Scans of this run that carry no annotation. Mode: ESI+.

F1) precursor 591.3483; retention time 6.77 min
peaks <- data.frame(mz = c(133.084, 177.109, 102.067, 124.079, 146.092, 144.074, 221.134, 188.098, 155.097, 134.086, 166.088, 210.113, 168.103, 137.061, 131.067, 196.082, 115.073, 117.088, 525.268, 190.114, 569.308, 113.058),
  int = c(100, 68, 55, 40, 29, 24, 15, 11, 11, 11, 10, 10, 9, 8, 7, 6, 6, 6, 6, 6, 6, 5))

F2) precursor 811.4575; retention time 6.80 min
peaks <- data.frame(mz = c(133.081, 177.106, 102.065, 146.090, 144.072, 175.091, 221.129, 166.083, 124.076, 188.098, 262.116, 178.112, 155.093, 232.119, 480.215, 277.081, 168.100, 113.054, 182.055, 219.111, 218.082, 189.034),
  int = c(100, 99, 54, 52, 49, 47, 44, 31, 30, 25, 24, 22, 20, 20, 19, 19, 18, 18, 18, 17, 16, 16))

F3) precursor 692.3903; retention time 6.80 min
peaks <- data.frame(mz = c(133.081, 177.105, 166.084, 102.065, 124.076, 144.071, 146.088, 221.130, 188.095, 218.091, 233.059, 210.109, 155.093, 254.131, 569.294, 117.088, 113.057, 168.101, 331.160, 174.066, 419.214, 190.110),
  int = c(100, 58, 35, 33, 33, 32, 24, 21, 15, 14, 10, 10, 9, 9, 9, 8, 8, 8, 8, 7, 7, 7))

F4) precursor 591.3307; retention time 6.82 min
peaks <- data.frame(mz = c(133.081, 177.104, 102.064, 124.076, 144.071, 146.087, 155.092, 166.082, 188.096, 265.152, 232.121, 254.130, 131.062, 221.130, 168.100, 117.085, 178.106, 175.086, 199.081, 240.102, 196.075, 569.283),
  int = c(100, 77, 55, 54, 24, 22, 15, 13, 13, 12, 11, 11, 10, 10, 10, 9, 9, 9, 9, 8, 8, 8))

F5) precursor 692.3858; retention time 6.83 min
peaks <- data.frame(mz = c(133.080, 177.104, 144.071, 124.076, 102.064, 146.088, 166.083, 188.095, 155.092, 210.106, 221.127, 232.116, 481.238, 168.099, 134.085, 178.107, 175.087, 254.130, 243.110, 265.144, 111.067, 233.057),
  int = c(100, 58, 54, 36, 35, 34, 25, 22, 19, 18, 15, 11, 11, 11, 10, 10, 10, 10, 8, 8, 7, 7))

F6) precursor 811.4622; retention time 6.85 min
peaks <- data.frame(mz = c(133.082, 177.106, 166.084, 102.065, 124.078, 155.094, 168.101, 146.089, 188.099, 144.072, 232.123, 298.158, 375.188, 210.110, 221.131, 113.054, 175.087, 222.140, 229.141, 131.071, 569.277, 134.085),
  int = c(100, 69, 43, 41, 40, 36, 32, 31, 29, 27, 23, 22, 19, 17, 16, 15, 15, 15, 15, 14, 14, 14))

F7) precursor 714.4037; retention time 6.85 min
peaks <- data.frame(mz = c(133.082, 177.106, 102.064, 124.078, 146.090, 144.073, 188.096, 166.086, 221.126, 168.101, 210.112, 419.210, 131.067, 525.273, 159.097, 178.109, 155.094, 175.090, 393.195, 137.056, 134.086, 111.070),
  int = c(100, 58, 50, 42, 32, 29, 26, 26, 25, 18, 15, 15, 13, 11, 11, 10, 10, 10, 10, 10, 9, 9))

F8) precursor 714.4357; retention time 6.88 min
peaks <- data.frame(mz = c(177.114, 133.087, 102.070, 146.095, 144.078, 124.081, 166.091, 188.104, 168.109, 221.137, 210.116, 190.121, 113.062, 134.090, 175.091, 222.143, 349.188, 481.269, 265.169, 137.063, 235.795, 240.113),
  int = c(100, 95, 52, 44, 40, 33, 28, 28, 23, 22, 17, 15, 13, 13, 12, 12, 12, 11, 10, 9, 9, 9))

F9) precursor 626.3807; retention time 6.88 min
peaks <- data.frame(mz = c(133.087, 102.069, 177.113, 124.082, 144.078, 166.090, 146.095, 155.100, 188.104, 221.136, 134.089, 168.108, 210.117, 251.077, 243.122, 175.096, 232.131, 218.098, 199.128, 137.062, 159.103, 189.046),
  int = c(100, 52, 51, 41, 27, 22, 21, 16, 15, 13, 11, 11, 10, 10, 9, 9, 8, 8, 8, 8, 7, 7))

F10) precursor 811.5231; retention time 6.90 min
peaks <- data.frame(mz = c(133.093, 124.088, 166.097, 177.119, 146.100, 102.074, 188.108, 175.100, 144.082, 210.125, 131.075, 178.124, 347.177, 167.097, 196.089, 134.104, 686.312, 178.780, 221.145, 265.180, 419.243, 201.131),
  int = c(100, 62, 58, 52, 45, 38, 35, 35, 34, 32, 32, 27, 22, 20, 19, 18, 18, 18, 18, 16, 16, 16))

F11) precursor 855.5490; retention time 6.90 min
peaks <- data.frame(mz = c(133.091, 177.119, 146.102, 102.073, 124.086, 184.111, 134.093, 168.115, 159.101, 188.113, 243.130, 166.094, 221.146, 232.136, 144.082, 113.067, 222.155, 365.147, 212.137, 398.270, 789.485, 175.093),
  int = c(100, 66, 43, 40, 35, 24, 24, 22, 19, 18, 18, 18, 17, 17, 16, 14, 14, 13, 13, 13, 13, 13))

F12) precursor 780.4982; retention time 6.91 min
peaks <- data.frame(mz = c(133.092, 177.119, 166.097, 144.082, 124.086, 102.073, 146.100, 188.112, 210.124, 232.136, 168.111, 254.156, 265.156, 155.105, 131.071, 221.149, 146.071, 174.081, 243.136, 235.804, 250.166, 276.170),
  int = c(100, 94, 62, 62, 47, 42, 28, 27, 26, 25, 24, 22, 20, 19, 19, 15, 13, 13, 13, 13, 12, 12))

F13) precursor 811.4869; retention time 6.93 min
peaks <- data.frame(mz = c(133.085, 166.089, 177.112, 188.103, 102.068, 146.093, 178.116, 210.116, 124.081, 232.131, 144.076, 117.092, 155.097, 254.142, 201.112, 280.145, 179.096, 249.114, 393.199, 115.074, 262.127, 159.105),
  int = c(100, 93, 78, 66, 66, 61, 50, 49, 37, 36, 36, 33, 32, 30, 28, 25, 25, 24, 24, 21, 21, 20))

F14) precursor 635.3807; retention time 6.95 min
peaks <- data.frame(mz = c(133.086, 177.112, 124.080, 102.068, 146.093, 144.076, 166.089, 188.102, 155.098, 168.106, 175.094, 221.137, 190.116, 210.115, 137.064, 254.139, 233.067, 174.073, 131.068, 122.066, 393.208, 463.249),
  int = c(100, 68, 54, 49, 36, 26, 22, 18, 18, 14, 12, 10, 10, 8, 8, 8, 8, 7, 7, 7, 7, 7))

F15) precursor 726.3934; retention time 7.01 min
peaks <- data.frame(mz = c(133.080, 177.102, 146.086, 124.074, 102.064, 144.069, 166.083, 210.105, 155.091, 168.099, 221.127, 188.095, 232.116, 117.085, 159.095, 178.108, 113.054, 190.108, 199.113, 131.065, 157.079, 174.066),
  int = c(100, 63, 54, 49, 37, 36, 29, 17, 15, 15, 14, 14, 12, 11, 10, 9, 8, 8, 8, 8, 7, 7))

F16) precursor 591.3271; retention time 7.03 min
peaks <- data.frame(mz = c(133.079, 177.103, 102.063, 124.075, 146.087, 144.070, 166.080, 155.090, 174.063, 188.095, 168.096, 178.107, 117.086, 393.191, 138.025, 137.059, 221.125, 131.058, 190.112, 271.117, 233.059, 182.043),
  int = c(100, 60, 57, 44, 37, 19, 15, 14, 14, 11, 11, 11, 10, 10, 9, 9, 9, 9, 8, 8, 8, 7))

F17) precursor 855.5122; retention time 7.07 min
peaks <- data.frame(mz = c(133.086, 124.079, 144.077, 102.067, 177.111, 221.139, 146.094, 188.094, 168.107, 232.138, 166.092, 132.073, 314.773, 201.114, 120.085, 293.175, 477.223, 159.102, 287.139, 251.103, 523.270, 165.086),
  int = c(100, 48, 42, 42, 37, 31, 26, 20, 20, 19, 19, 18, 17, 15, 15, 15, 15, 14, 14, 13, 13, 13))

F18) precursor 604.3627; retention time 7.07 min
peaks <- data.frame(mz = c(133.086, 124.081, 102.068, 177.112, 146.093, 144.077, 166.089, 155.100, 168.105, 221.139, 349.185, 188.102, 117.091, 134.090, 210.116, 175.091, 178.116, 190.117, 137.062, 196.085, 299.140, 131.067),
  int = c(100, 53, 46, 45, 38, 21, 18, 17, 17, 15, 13, 11, 10, 10, 9, 9, 8, 8, 8, 7, 7, 7))

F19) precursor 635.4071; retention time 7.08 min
peaks <- data.frame(mz = c(133.091, 177.118, 102.073, 146.101, 124.086, 144.082, 166.096, 221.145, 168.114, 155.104, 131.075, 233.074, 277.104, 160.054, 569.336, 393.225, 134.095, 175.101, 188.110, 137.068, 507.303, 152.066),
  int = c(100, 79, 66, 54, 50, 30, 22, 15, 15, 13, 10, 10, 10, 10, 10, 9, 9, 9, 8, 8, 8, 8))

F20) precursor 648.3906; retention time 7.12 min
peaks <- data.frame(mz = c(133.087, 177.113, 146.095, 102.069, 124.082, 144.078, 166.091, 168.105, 221.137, 190.120, 188.103, 210.120, 134.089, 236.120, 155.101, 175.097, 159.102, 437.233, 199.093, 147.038, 214.109, 461.252),
  int = c(100, 65, 58, 50, 45, 28, 25, 16, 15, 15, 15, 13, 13, 11, 10, 10, 10, 9, 8, 8, 8, 8))

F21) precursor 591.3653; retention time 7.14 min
peaks <- data.frame(mz = c(133.088, 177.115, 102.069, 124.082, 146.096, 144.079, 166.089, 196.086, 174.079, 190.119, 481.259, 180.104, 149.090, 212.140, 262.119, 199.097, 134.101, 233.070, 131.064, 155.101, 317.167, 182.062),
  int = c(100, 73, 64, 51, 36, 26, 15, 13, 12, 12, 12, 10, 10, 10, 10, 9, 9, 9, 8, 8, 8, 8))

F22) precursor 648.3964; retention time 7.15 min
peaks <- data.frame(mz = c(133.087, 124.083, 177.113, 102.070, 166.092, 144.079, 146.097, 232.131, 155.099, 168.109, 221.140, 134.089, 131.073, 178.118, 188.102, 219.125, 138.032, 117.095, 210.118, 171.094, 137.064, 233.074),
  int = c(100, 82, 82, 67, 46, 36, 31, 29, 29, 28, 25, 22, 18, 16, 15, 15, 14, 14, 12, 11, 11, 11))

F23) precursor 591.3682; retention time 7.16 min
peaks <- data.frame(mz = c(133.089, 102.070, 177.116, 146.097, 144.079, 124.083, 175.095, 166.092, 337.170, 196.089, 190.122, 137.066, 155.102, 233.072, 117.095, 221.140, 115.075, 481.278, 210.123, 393.213, 277.096, 134.095),
  int = c(100, 75, 74, 31, 28, 27, 20, 19, 19, 16, 15, 15, 14, 13, 13, 12, 11, 10, 10, 10, 10, 10))

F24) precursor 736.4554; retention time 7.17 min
peaks <- data.frame(mz = c(133.089, 177.115, 146.097, 124.084, 102.069, 144.079, 166.092, 232.135, 221.142, 188.108, 168.109, 192.105, 117.097, 199.131, 175.102, 271.156, 210.122, 203.071, 179.101, 115.076, 265.154, 110.073),
  int = c(100, 78, 49, 37, 35, 29, 29, 26, 26, 24, 21, 18, 17, 17, 16, 15, 15, 15, 14, 14, 14, 14))

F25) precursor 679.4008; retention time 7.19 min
peaks <- data.frame(mz = c(133.085, 124.081, 177.109, 102.066, 144.074, 146.090, 131.065, 166.089, 221.135, 168.104, 188.101, 222.133, 265.164, 178.114, 260.102, 232.122, 437.222, 393.197, 111.073, 657.352, 419.209, 233.070),
  int = c(100, 59, 49, 44, 42, 40, 26, 25, 24, 24, 20, 18, 15, 15, 15, 14, 14, 13, 13, 12, 12, 12))

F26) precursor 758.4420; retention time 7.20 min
peaks <- data.frame(mz = c(133.084, 146.094, 177.109, 166.087, 102.068, 155.097, 210.114, 144.073, 188.100, 124.080, 115.075, 254.136, 111.071, 177.133, 221.127, 168.101, 196.087, 182.057, 397.198, 451.167, 315.164, 113.058),
  int = c(100, 55, 50, 49, 41, 31, 30, 27, 26, 26, 25, 25, 25, 24, 22, 22, 21, 20, 20, 18, 17, 17))

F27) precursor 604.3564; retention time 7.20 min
peaks <- data.frame(mz = c(133.085, 177.111, 144.074, 102.067, 124.080, 155.097, 146.092, 210.112, 188.098, 221.131, 232.131, 166.086, 301.141, 161.066, 131.057, 178.111, 207.055, 240.106, 375.194, 193.108, 137.062, 199.088),
  int = c(100, 73, 57, 53, 50, 46, 44, 22, 18, 17, 17, 17, 17, 16, 16, 15, 13, 13, 12, 11, 11, 10))

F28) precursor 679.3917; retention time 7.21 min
peaks <- data.frame(mz = c(133.083, 177.106, 146.088, 102.065, 124.079, 166.084, 221.133, 175.087, 144.072, 151.053, 117.088, 115.076, 178.110, 231.120, 331.158, 210.108, 337.088, 285.109, 199.086, 349.162, 188.098, 270.108),
  int = c(100, 71, 63, 45, 41, 36, 31, 24, 24, 19, 17, 16, 15, 14, 13, 13, 12, 12, 12, 12, 11, 11))

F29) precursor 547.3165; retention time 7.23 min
peaks <- data.frame(mz = c(133.084, 102.066, 177.107, 124.079, 137.058, 166.089, 331.159, 251.074, 249.103, 221.132, 144.071, 174.067, 218.089, 146.061, 188.092, 168.101, 189.037, 145.012, 525.273, 143.072, 277.082, 278.105),
  int = c(100, 95, 70, 41, 40, 34, 34, 31, 30, 28, 27, 26, 25, 25, 24, 24, 24, 22, 20, 19, 18, 18))

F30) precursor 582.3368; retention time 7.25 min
peaks <- data.frame(mz = c(297.117, 133.084, 177.109, 146.092, 299.128, 102.068, 269.131, 253.130, 298.120, 155.093, 196.080, 124.080, 221.132, 144.074, 166.086, 174.070, 168.105, 120.078, 442.867, 181.079, 240.114, 466.221),
  int = c(100, 47, 37, 30, 23, 21, 17, 13, 13, 11, 10, 10, 10, 10, 10, 10, 9, 8, 8, 8, 8, 8))

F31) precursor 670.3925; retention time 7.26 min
peaks <- data.frame(mz = c(133.084, 177.111, 124.079, 102.066, 146.092, 166.086, 144.071, 168.105, 221.115, 284.124, 393.197, 136.070, 210.112, 188.099, 321.136, 290.173, 160.041, 255.107, 134.087, 265.162, 190.116, 215.106),
  int = c(100, 78, 68, 64, 40, 32, 31, 31, 24, 23, 23, 22, 22, 22, 21, 19, 18, 18, 18, 17, 17, 15))

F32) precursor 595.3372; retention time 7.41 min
peaks <- data.frame(mz = c(180.098, 124.078, 303.163, 181.102, 146.089, 595.329, 133.083, 177.108, 470.253, 102.065, 180.127, 231.103, 305.177, 383.180, 301.147, 254.138, 259.135, 395.210, 221.127, 179.116, 304.169, 317.160),
  int = c(100, 37, 23, 20, 18, 17, 15, 13, 12, 11, 10, 10, 10, 10, 9, 9, 9, 9, 9, 8, 8, 8))

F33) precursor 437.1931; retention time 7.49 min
peaks <- data.frame(mz = c(437.191, 156.076, 110.071, 271.228, 334.890, 310.177, 203.031, 219.110, 339.221, 70.074, 149.064, 374.325, 209.175, 125.064, 140.072, 159.116, 393.220, 109.099, 112.089, 309.142, 315.744, 320.110),
  int = c(100, 23, 19, 15, 15, 13, 13, 12, 12, 11, 11, 11, 11, 11, 11, 11, 11, 10, 10, 10, 10, 10))

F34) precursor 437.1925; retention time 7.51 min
peaks <- data.frame(mz = c(437.192, 110.073, 435.296, 337.205, 95.054, 235.220, 184.066, 156.074, 262.883, 252.078, 255.993, 329.677, 420.097, 295.888, 337.749, 190.052, 307.226, 313.143, 381.301, 139.067, 278.203, 350.183),
  int = c(100, 19, 14, 13, 11, 10, 10, 9, 9, 9, 9, 9, 9, 9, 9, 9, 9, 9, 9, 8, 8, 8))

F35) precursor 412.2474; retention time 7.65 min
peaks <- data.frame(mz = c(119.084, 271.225, 331.211, 362.224, 186.099, 359.265, 257.190, 350.074, 272.231, 168.938, 172.112, 316.266, 142.052, 372.837, 139.055, 341.243, 139.076, 116.949, 138.984, 185.133, 229.075, 206.001),
  int = c(100, 27, 18, 18, 17, 17, 17, 17, 16, 16, 16, 16, 16, 16, 15, 15, 15, 15, 15, 15, 14, 14))

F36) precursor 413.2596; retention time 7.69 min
peaks <- data.frame(mz = c(119.085, 135.081, 105.069, 107.085, 133.065, 271.223, 120.087, 136.081, 413.262, 109.103, 91.054, 203.142, 297.106, 316.123, 104.059, 199.145, 262.098, 161.143, 212.049),
  int = c(100, 20, 18, 17, 12, 12, 6, 6, 5, 5, 5, 5, 4, 4, 4, 4, 4, 4, 4))

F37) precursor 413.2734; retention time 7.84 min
peaks <- data.frame(mz = c(119.089, 413.279, 107.086, 155.015, 135.085, 295.201, 313.210, 133.106, 123.121, 120.095, 161.136, 351.194, 173.136, 80.070, 104.992, 138.130, 155.076, 152.007, 398.209, 229.021, 273.187, 321.280),
  int = c(100, 82, 26, 14, 13, 13, 13, 12, 9, 8, 7, 7, 6, 6, 6, 6, 6, 6, 6, 6, 6, 6))

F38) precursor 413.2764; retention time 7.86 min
peaks <- data.frame(mz = c(413.278, 119.090, 107.089, 135.085, 357.283, 161.137, 201.164, 91.057, 107.049, 331.226, 120.091, 159.118, 311.194, 262.043, 87.025, 163.108, 133.106, 112.090, 379.137, 221.909, 292.109, 103.060),
  int = c(100, 61, 11, 10, 6, 5, 5, 5, 5, 5, 4, 4, 4, 4, 4, 4, 4, 3, 3, 3, 3, 3))

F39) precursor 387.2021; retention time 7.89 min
peaks <- data.frame(mz = c(175.020, 331.140, 275.074, 231.084, 176.024, 227.052, 332.142, 193.029, 387.200, 161.138),
  int = c(100, 72, 20, 17, 12, 9, 8, 4, 4, 4))

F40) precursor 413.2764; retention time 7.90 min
peaks <- data.frame(mz = c(119.090, 413.276, 135.082, 107.088, 120.090, 91.058, 133.069, 357.292, 411.195, 147.120, 121.103, 155.014, 98.986, 89.048, 191.103, 323.027, 238.131, 337.216, 205.109, 135.124, 141.006, 177.091),
  int = c(100, 55, 21, 15, 12, 11, 10, 9, 9, 7, 7, 6, 6, 5, 5, 5, 5, 5, 5, 5, 5, 5))

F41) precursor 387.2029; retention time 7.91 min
peaks <- data.frame(mz = c(175.020, 331.139, 275.075, 227.053, 231.082, 176.023, 332.147, 193.033),
  int = c(100, 36, 19, 11, 8, 6, 6, 4))

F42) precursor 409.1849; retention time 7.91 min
peaks <- data.frame(mz = c(409.184, 355.273, 205.171, 357.285, 215.182, 107.090, 145.103, 201.100, 261.049, 373.288, 310.193, 341.242, 186.978, 183.090, 215.214, 339.224, 217.172, 160.050, 215.118, 279.082, 325.081, 211.108),
  int = c(100, 12, 9, 7, 7, 7, 7, 6, 6, 6, 6, 5, 5, 5, 5, 5, 5, 5, 5, 5, 4, 4))

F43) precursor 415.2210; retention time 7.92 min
peaks <- data.frame(mz = c(119.089, 135.085, 413.275, 120.092, 107.090, 165.130, 135.123, 117.074, 382.335, 111.050, 133.069, 381.320),
  int = c(100, 24, 19, 13, 10, 7, 6, 6, 5, 5, 4, 4))

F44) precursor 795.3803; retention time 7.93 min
peaks <- data.frame(mz = c(409.185, 410.190, 437.199, 387.202, 379.303, 409.266, 182.088, 593.343, 197.830, 509.135, 174.096, 135.081, 124.087, 454.240, 546.759, 232.117, 189.113, 678.135, 183.155, 251.173, 283.212, 296.240),
  int = c(100, 23, 22, 13, 12, 10, 10, 10, 9, 9, 9, 9, 9, 9, 9, 8, 8, 8, 8, 8, 8, 8))

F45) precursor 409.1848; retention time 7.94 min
peaks <- data.frame(mz = c(409.184, 337.277, 111.052, 250.099, 310.272, 373.282, 200.160, 309.312, 379.171, 145.110, 152.151, 329.186, 161.139, 194.001, 297.254, 309.259, 357.221, 374.275, 135.088, 154.939, 159.127, 118.070),
  int = c(100, 14, 13, 13, 12, 12, 12, 12, 11, 11, 11, 10, 10, 10, 10, 10, 10, 10, 10, 10, 10, 10))

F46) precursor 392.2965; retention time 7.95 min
peaks <- data.frame(mz = c(309.264, 145.105, 355.272, 149.137, 215.184, 199.153, 201.170, 310.267, 356.272, 159.120, 227.185, 161.135, 213.169, 171.123, 146.110, 337.297, 245.158, 119.088, 134.109, 105.073, 390.348, 162.139),
  int = c(100, 88, 74, 43, 40, 37, 35, 28, 28, 27, 25, 25, 23, 21, 21, 19, 18, 17, 17, 17, 16, 16))

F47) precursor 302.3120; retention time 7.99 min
peaks <- data.frame(mz = c(302.312, 284.301, 187.030, 106.091, 258.286, 189.170, 223.118, 285.303, 138.967, 171.041, 233.154, 255.180, 195.008, 147.123, 161.137, 213.166, 131.086, 95.049, 95.089, 215.080, 198.079, 107.091),
  int = c(100, 22, 10, 9, 8, 6, 6, 6, 6, 6, 6, 6, 5, 5, 5, 5, 5, 5, 5, 5, 5, 5))

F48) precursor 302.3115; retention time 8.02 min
peaks <- data.frame(mz = c(302.311, 284.300, 106.089, 285.304, 102.094, 144.958, 147.118, 197.110, 175.115, 149.159, 165.004, 241.275, 245.194, 180.140, 91.060, 202.877, 115.956, 258.176, 93.074, 186.044, 135.127, 200.151),
  int = c(100, 24, 9, 7, 7, 6, 6, 5, 4, 4, 4, 4, 4, 4, 4, 4, 4, 3, 3, 3, 3, 3))

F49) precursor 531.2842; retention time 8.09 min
peaks <- data.frame(mz = c(119.089, 133.068, 120.092, 263.132, 135.082, 117.076),
  int = c(100, 18, 12, 11, 9, 4))

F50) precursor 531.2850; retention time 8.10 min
peaks <- data.frame(mz = c(119.089, 133.068, 263.135, 120.092, 135.086, 118.089, 235.147, 111.049, 107.086, 307.123, 117.091, 300.136, 113.063, 196.102, 121.095, 355.079, 93.009, 170.108, 364.995),
  int = c(100, 26, 16, 13, 12, 11, 8, 7, 6, 4, 4, 4, 4, 4, 4, 4, 4, 4, 4))

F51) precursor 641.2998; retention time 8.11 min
peaks <- data.frame(mz = c(300.117, 233.079, 175.047, 367.160, 166.043, 242.083, 119.090, 367.654, 166.093, 437.199, 438.202, 133.093, 301.114, 99.047, 434.188, 178.057, 236.093, 161.100, 257.032, 233.252, 200.880, 407.112),
  int = c(100, 85, 52, 51, 47, 30, 23, 20, 16, 15, 14, 14, 14, 13, 12, 12, 12, 11, 11, 11, 10, 10))

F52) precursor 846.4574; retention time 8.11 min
peaks <- data.frame(mz = c(119.089, 415.219, 437.202, 135.083, 281.142, 416.222, 120.092, 300.118, 282.147, 129.059, 367.158, 147.069, 417.225, 434.189, 233.080),
  int = c(100, 89, 87, 44, 27, 20, 9, 6, 6, 6, 5, 5, 5, 5, 4))

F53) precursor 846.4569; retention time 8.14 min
peaks <- data.frame(mz = c(437.201, 119.088, 415.218, 135.083, 281.144, 416.221, 367.154, 147.069, 120.093, 300.117, 434.194, 129.056, 136.086, 417.226, 367.660, 295.122, 432.242, 282.150, 438.202),
  int = c(100, 90, 79, 39, 25, 20, 8, 8, 8, 7, 7, 6, 6, 6, 5, 5, 5, 4, 4))

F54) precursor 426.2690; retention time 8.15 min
peaks <- data.frame(mz = c(285.246, 286.253, 254.251, 109.104, 119.083, 95.089, 287.252, 142.031, 229.218, 98.109, 131.072, 211.205, 155.018, 208.119, 273.106, 139.029, 187.054, 187.146, 135.082, 158.056, 137.030, 349.245),
  int = c(100, 26, 19, 7, 7, 6, 6, 6, 6, 5, 5, 5, 5, 5, 4, 4, 4, 4, 4, 4, 4, 4))

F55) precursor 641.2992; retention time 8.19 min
peaks <- data.frame(mz = c(166.041, 300.117, 233.077, 437.194, 175.049, 367.160, 119.089, 453.172, 245.098, 157.032, 133.090, 434.170, 367.663, 153.029, 434.184, 234.084, 471.220, 438.200, 169.036, 203.023, 434.679, 235.075),
  int = c(100, 77, 67, 41, 30, 30, 27, 23, 22, 21, 20, 20, 19, 19, 19, 17, 17, 16, 15, 15, 15, 15))

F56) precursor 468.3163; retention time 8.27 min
peaks <- data.frame(mz = c(184.075, 104.110, 252.233, 353.214, 285.246, 161.130, 278.176, 357.277, 468.310, 286.239, 255.215, 273.213, 422.220, 157.132, 410.289, 135.094, 219.113, 166.067, 203.150, 287.271, 107.086, 226.130),
  int = c(100, 28, 25, 23, 20, 20, 18, 17, 17, 17, 15, 15, 15, 14, 14, 14, 14, 13, 13, 13, 12, 12))

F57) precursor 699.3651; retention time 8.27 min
peaks <- data.frame(mz = c(699.366, 177.113, 437.198, 133.085, 144.079, 288.299, 102.069, 475.190, 166.093, 468.775, 223.169, 438.193, 168.111, 187.091, 466.166, 124.081, 351.105, 119.088, 288.019, 419.110, 173.128, 282.971),
  int = c(100, 42, 37, 31, 26, 22, 21, 16, 15, 15, 15, 14, 13, 13, 13, 13, 13, 13, 13, 13, 12, 12))

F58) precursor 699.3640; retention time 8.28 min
peaks <- data.frame(mz = c(699.365, 437.211, 133.089, 537.305, 415.289, 538.304, 149.093, 143.072, 393.091, 265.005, 134.090, 460.744, 337.031, 155.007, 66.011, 303.186, 227.113, 175.108, 122.068, 340.113, 454.269, 119.086),
  int = c(100, 29, 15, 13, 13, 12, 12, 11, 11, 11, 11, 11, 10, 10, 10, 10, 10, 9, 9, 9, 9, 9))

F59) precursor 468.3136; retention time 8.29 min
peaks <- data.frame(mz = c(184.076, 166.066, 468.319, 448.369, 133.080, 167.798, 240.132, 321.885, 358.339, 279.095, 187.118, 140.995, 307.084, 460.258, 285.699, 183.075, 212.143, 329.744, 169.051, 285.041, 285.245, 265.161),
  int = c(100, 15, 13, 13, 12, 12, 12, 12, 12, 11, 11, 11, 11, 11, 11, 10, 10, 10, 10, 10, 10, 10))

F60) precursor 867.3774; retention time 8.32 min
peaks <- data.frame(mz = c(453.173, 454.176, 455.169, 437.197, 456.180, 453.298),
  int = c(100, 31, 11, 6, 6, 5))

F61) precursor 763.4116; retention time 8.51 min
peaks <- data.frame(mz = c(437.197, 349.201, 438.199, 350.206, 439.201, 351.207, 303.122),
  int = c(100, 96, 38, 23, 6, 4, 4))

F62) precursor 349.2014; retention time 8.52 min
peaks <- data.frame(mz = c(349.201, 115.102, 304.874, 294.183, 327.179, 169.053, 152.080, 148.053, 163.151, 185.010, 167.004, 324.817, 95.092, 331.186, 227.197, 288.024, 287.134, 136.980, 126.085, 136.076, 320.102, 149.060),
  int = c(100, 13, 12, 12, 12, 11, 10, 9, 9, 9, 9, 9, 9, 9, 8, 8, 8, 8, 8, 8, 8, 8))

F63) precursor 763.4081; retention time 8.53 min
peaks <- data.frame(mz = c(437.197, 349.200, 438.201, 350.203, 351.207),
  int = c(100, 74, 23, 17, 4))

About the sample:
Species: Homo sapiens
MS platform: maXis
Study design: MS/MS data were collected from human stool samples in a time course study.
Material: stool
Method: maXis instrument, MS/MS
Dataset: Human Stool Study from Human Stool
